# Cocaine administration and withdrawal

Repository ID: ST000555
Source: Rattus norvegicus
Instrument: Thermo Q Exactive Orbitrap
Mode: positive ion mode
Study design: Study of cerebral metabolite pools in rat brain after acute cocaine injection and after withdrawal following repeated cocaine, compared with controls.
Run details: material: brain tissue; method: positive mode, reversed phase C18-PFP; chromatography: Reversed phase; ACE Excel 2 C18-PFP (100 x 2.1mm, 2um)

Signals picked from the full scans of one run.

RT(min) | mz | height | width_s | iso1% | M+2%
2.91 | 772.9 | 3.3e4 | 4 | - | -
2.91 | 904.4 | 3.2e4 | 7 | - | -
2.91 | 882.4 | 3.1e4 | 5 | - | -
2.91 | 979.1 | 3.0e4 | 4 | - | -
2.91 | 949.1 | 2.8e4 | 6 | - | -
2.91 | 968.9 | 2.6e4 | 4 | - | -
2.91 | 750.0 | 9.5e4 | 3 | 50 | -
2.91 | 820.5 | 7.9e4 | 4 | - | -
2.91 | 843.1 | 7.3e4 | 3 | - | -
2.91 | 864.4 | 6.8e4 | 2 | - | -
2.91 | 739.7 | 6.6e4 | 3 | - | -
2.91 | 453.9 | 6.0e4 | 2 | - | -
2.91 | 879.6 | 5.8e4 | 3 | 70 | -
2.91 | 760.9 | 5.2e4 | 6 | - | -
2.91 | 923.1 | 4.9e4 | 3 | - | -
2.91 | 728.1 | 4.0e4 | 3 | - | -
2.91 | 765.0 | 4.0e4 | 3 | - | -
2.91 | 715.2 | 4.0e4 | 6 | - | -
2.91 | 841.5 | 3.8e4 | 4 | - | -
2.91 | 929.2 | 3.7e4 | 2 | - | -
2.91 | 897.2 | 3.4e4 | 2 | - | -
2.91 | 920.7 | 3.4e4 | 4 | - | -
2.91 | 870.5 | 3.3e4 | 5 | - | -
2.91 | 620.9 | 3.3e4 | 7 | - | -
2.91 | 999.1 | 3.3e4 | 4 | - | -
2.91 | 857.9 | 3.1e4 | 6 | - | -
2.91 | 915.5 | 3.1e4 | 8 | - | -
2.91 | 933.7 | 3.1e4 | 7 | - | -
2.91 | 784.4 | 3.0e4 | 4 | - | -
2.91 | 985.8 | 3.0e4 | 4 | - | -
2.91 | 726.0 | 3.0e4 | 3 | - | -
2.91 | 708.4 | 2.9e4 | 3 | - | -
2.91 | 616.4 | 2.9e4 | 3 | - | -
2.91 | 763.9 | 2.9e4 | 3 | - | -
2.91 | 304.0 | 2.7e4 | 7 | - | -
2.91 | 313.0 | 2.7e4 | 3 | - | -
2.92 | 752.4 | 1.1e5 | 3 | - | -
2.92 | 513.8 | 8.9e4 | 2 | - | -
2.92 | 212.9 | 5.0e4 | 5 | - | -
2.92 | 761.9 | 4.6e4 | 6 | - | -
2.92 | 746.5 | 4.4e4 | 4 | - | -
2.92 | 941.6 | 4.1e4 | 3 | - | -
2.92 | 624.6 | 3.6e4 | 2 | - | -
2.92 | 691.0 | 3.5e4 | 2 | - | -
2.92 | 862.0 | 3.3e4 | 9 | - | -
2.92 | 502.2 | 2.9e4 | 2 | - | -
2.92 | 661.3 | 2.7e4 | 5 | - | -
2.93 | 704.1 | 1.1e5 | 3 | 63 | -
2.93 | 142.2 | 7.6e4 | 2 | - | -
2.93 | 712.7 | 7.4e4 | 3 | - | -
2.93 | 924.2 | 6.6e4 | 3 | 58 | -
2.93 | 735.2 | 6.4e4 | 3 | - | -
2.93 | 706.7 | 6.2e4 | 4 | 55 | -
2.93 | 751.6 | 6.1e4 | 2 | - | -
2.93 | 749.2 | 5.6e4 | 3 | - | -
2.93 | 863.4 | 5.0e4 | 4 | - | -
2.93 | 937.3 | 4.6e4 | 3 | - | -
2.93 | 626.6 | 3.8e4 | 3 | - | -
2.93 | 762.3 | 3.6e4 | 6 | - | -
2.93 | 780.2 | 3.4e4 | 4 | - | -
2.93 | 809.0 | 3.4e4 | 3 | - | -
2.93 | 963.1 | 3.3e4 | 3 | - | -
2.93 | 613.5 | 1.1e5 | 2 | - | -
2.93 | 845.7 | 9.3e4 | 2 | - | -
2.93 | 588.2 | 8.3e4 | 3 | 23 | -
2.93 | 713.8 | 8.0e4 | 2 | 46 | -
2.93 | 657.1 | 8.0e4 | 4 | - | -
2.93 | 705.5 | 7.9e4 | 4 | - | -
2.93 | 747.0 | 7.5e4 | 3 | - | -
2.93 | 816.6 | 7.1e4 | 5 | - | -
2.93 | 890.7 | 7.0e4 | 5 | - | -
2.93 | 934.7 | 7.0e4 | 2 | - | -
2.93 | 883.2 | 6.5e4 | 2 | - | -
2.93 | 747.9 | 6.5e4 | 4 | - | -
2.93 | 938.9 | 6.4e4 | 2 | - | -
2.93 | 680.4 | 6.2e4 | 2 | - | -
2.93 | 663.4 | 6.0e4 | 3 | 61 | -
2.93 | 783.9 | 5.6e4 | 4 | - | -
2.93 | 894.0 | 5.5e4 | 4 | - | -
2.93 | 671.8 | 5.5e4 | 4 | - | -
2.93 | 892.9 | 5.4e4 | 6 | - | -
2.93 | 942.5 | 5.0e4 | 4 | - | -
2.93 | 437.4 | 4.6e4 | 2 | - | -
2.93 | 647.0 | 4.6e4 | 3 | - | -
2.93 | 921.6 | 4.6e4 | 4 | - | -
2.93 | 631.0 | 4.5e4 | 4 | - | -
2.93 | 994.1 | 4.5e4 | 2 | 73 | -
2.93 | 606.0 | 4.4e4 | 2 | - | -
2.93 | 82.8 | 4.3e4 | 5 | - | -
2.93 | 875.6 | 4.1e4 | 4 | - | -
2.93 | 737.0 | 4.0e4 | 5 | - | -
2.93 | 931.0 | 3.7e4 | 4 | - | -
2.93 | 791.7 | 3.5e4 | 5 | - | -
2.93 | 719.1 | 3.4e4 | 3 | - | -
2.93 | 977.6 | 3.4e4 | 4 | - | -
2.93 | 906.6 | 2.6e4 | 6 | - | -
2.94 | 651.4 | 8.3e4 | 2 | - | -
2.94 | 882.6 | 7.0e4 | 5 | - | -
2.94 | 615.9 | 6.6e4 | 3 | - | -
2.94 | 671.3 | 6.3e4 | 4 | - | -
